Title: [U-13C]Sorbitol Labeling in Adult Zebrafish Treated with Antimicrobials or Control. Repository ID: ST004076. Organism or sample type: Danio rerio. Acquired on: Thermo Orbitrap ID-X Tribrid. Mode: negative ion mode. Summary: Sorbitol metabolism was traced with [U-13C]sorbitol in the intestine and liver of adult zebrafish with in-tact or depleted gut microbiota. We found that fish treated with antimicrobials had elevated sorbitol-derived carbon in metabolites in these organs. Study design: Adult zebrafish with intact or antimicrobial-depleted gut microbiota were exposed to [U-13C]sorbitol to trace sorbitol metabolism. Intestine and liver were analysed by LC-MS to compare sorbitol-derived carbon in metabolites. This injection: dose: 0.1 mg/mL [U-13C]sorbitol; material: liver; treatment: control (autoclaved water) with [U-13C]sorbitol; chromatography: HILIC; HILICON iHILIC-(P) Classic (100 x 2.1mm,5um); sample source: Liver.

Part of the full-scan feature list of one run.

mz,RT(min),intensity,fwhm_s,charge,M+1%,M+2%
198.918,11.10,5.1e3,12,-,-,-
272.933,11.10,4.0e3,15,-,-,-
349.045,11.11,4.9e3,10,-,-,-
80.963,11.11,3.9e3,6,-,-,-
174.948,11.12,8.2e3,13,-,-,-
445.018,11.13,4.4e4,7,1,10,4
216.928,11.13,1.4e4,13,-,-,-
542.995,11.13,5.0e3,7,-,-,-
68.996,11.13,4.5e3,5,-,-,-
196.951,11.13,3.2e3,8,-,-,-
390.901,11.14,1.4e4,8,-,-,-
216.930,11.14,9.6e3,11,-,-,-
272.936,11.14,3.2e3,4,-,-,-
178.973,11.15,8.7e4,14,1,1,1
103.041,11.15,6.5e3,8,-,-,-
142.021,11.16,9.0e3,3,1,18,-
194.949,11.16,5.5e3,8,-,-,-
96.975,11.16,4.6e3,12,-,-,-
198.920,11.16,3.5e3,10,-,-,-
96.973,11.17,7.3e3,13,-,-,-
96.953,11.17,3.3e3,8,-,-,-
412.883,11.18,5.9e3,14,-,-,-
369.022,11.19,5.8e3,16,-,-,-
173.424,11.19,3.0e3,13,-,-,-
347.051,11.21,7.3e3,3,-,-,-
141.014,11.21,6.2e3,5,-,-,-
349.047,11.21,3.6e3,2,-,-,-
89.025,11.22,7.6e4,4,-,-,-
119.037,11.22,1.1e4,4,-,-,-
101.025,11.22,6.7e3,6,-,-,-
114.937,11.22,6.5e3,5,-,-,-
174.959,11.22,3.7e3,2,-,-,-
120.039,11.23,3.2e3,5,-,-,-
125.900,11.24,2.8e4,6,-,-,-
159.965,11.26,6.6e3,11,-,-,-
293.178,11.26,6.0e3,4,-,-,-
112.052,11.27,5.8e3,5,-,-,-
147.948,11.27,3.3e3,8,-,-,-
356.104,11.28,3.7e3,11,-,-,-
98.974,11.29,4.2e3,5,-,-,-
336.888,11.29,3.9e3,11,-,-,-
201.027,11.30,3.5e3,17,-,-,-
87.003,11.31,3.6e3,4,-,-,-
333.059,11.32,4.9e3,8,-,-,-
134.047,11.33,3.5e3,15,-,-,-
141.013,11.34,5.7e3,4,-,-,-
270.103,11.34,3.3e3,10,-,-,-
111.020,11.34,3.1e3,6,-,-,-
665.215,11.35,3.6e3,11,1,31,-
173.423,11.35,3.1e3,16,-,-,-
125.900,11.36,4.0e4,2,-,-,-
161.045,11.36,3.2e3,51,-,-,-
298.931,11.37,3.5e3,18,-,-,-
141.019,11.38,2.5e4,7,-,-,-
106.041,11.38,4.0e3,8,-,-,-
141.020,11.39,2.3e4,11,-,-,-
270.101,11.40,5.6e3,56,-,-,-
725.236,11.40,5.1e3,11,-,-,-
121.032,11.40,3.3e3,5,-,-,-
156.991,11.43,2.6e4,21,-,-,-
260.975,11.43,4.6e3,20,-,-,-
282.957,11.43,3.8e3,15,-,-,-
229.012,11.44,3.2e4,12,1,3,-
177.040,11.44,3.4e3,39,-,-,-
94.981,11.46,4.7e4,19,-,-,-
120.038,11.46,1.9e4,5,-,-,-
260.977,11.46,3.1e3,4,-,-,-
88.041,11.47,3.4e3,4,-,-,-
89.024,11.48,1.1e5,7,-,-,-
257.006,11.48,4.5e3,18,-,-,-
146.966,11.49,7.1e4,19,-,-,-
559.068,11.52,8.6e3,8,1,29,-
141.023,11.53,3.3e3,6,-,-,-
151.043,11.53,3.3e3,25,-,-,-
121.031,11.54,4.6e3,23,-,-,-
558.064,11.55,5.9e4,7,-,-,-
580.046,11.55,3.2e3,8,-,-,-
154.062,11.56,4.8e3,31,-,-,-
178.974,11.56,3.6e3,4,-,-,-
129.019,11.57,4.6e3,11,-,-,-
322.045,11.58,3.9e4,8,1,10,-
121.031,11.58,4.2e3,4,-,-,-
147.030,11.59,6.7e4,8,1,3,-
101.061,11.59,4.4e3,31,-,-,-
134.865,11.60,4.1e3,11,-,-,-
243.041,11.60,3.4e3,10,-,-,-
221.060,11.61,9.9e4,8,1,4,2
127.897,11.61,9.7e3,32,-,-,-
134.894,11.61,4.0e3,44,-,-,-
114.936,11.62,3.6e4,44,1,2,-
211.031,11.62,3.8e3,7,-,-,-
88.041,11.62,3.4e3,7,-,-,-
125.900,11.63,5.8e4,33,-,-,-
141.020,11.63,1.7e4,41,-,-,-
132.868,11.63,8.9e3,29,-,-,-
232.010,11.63,8.2e3,7,-,-,-
192.018,11.63,8.0e3,8,-,-,-
120.038,11.64,1.8e4,4,-,-,-
232.012,11.64,5.4e3,4,-,-,-
112.999,11.65,8.3e3,34,-,-,-
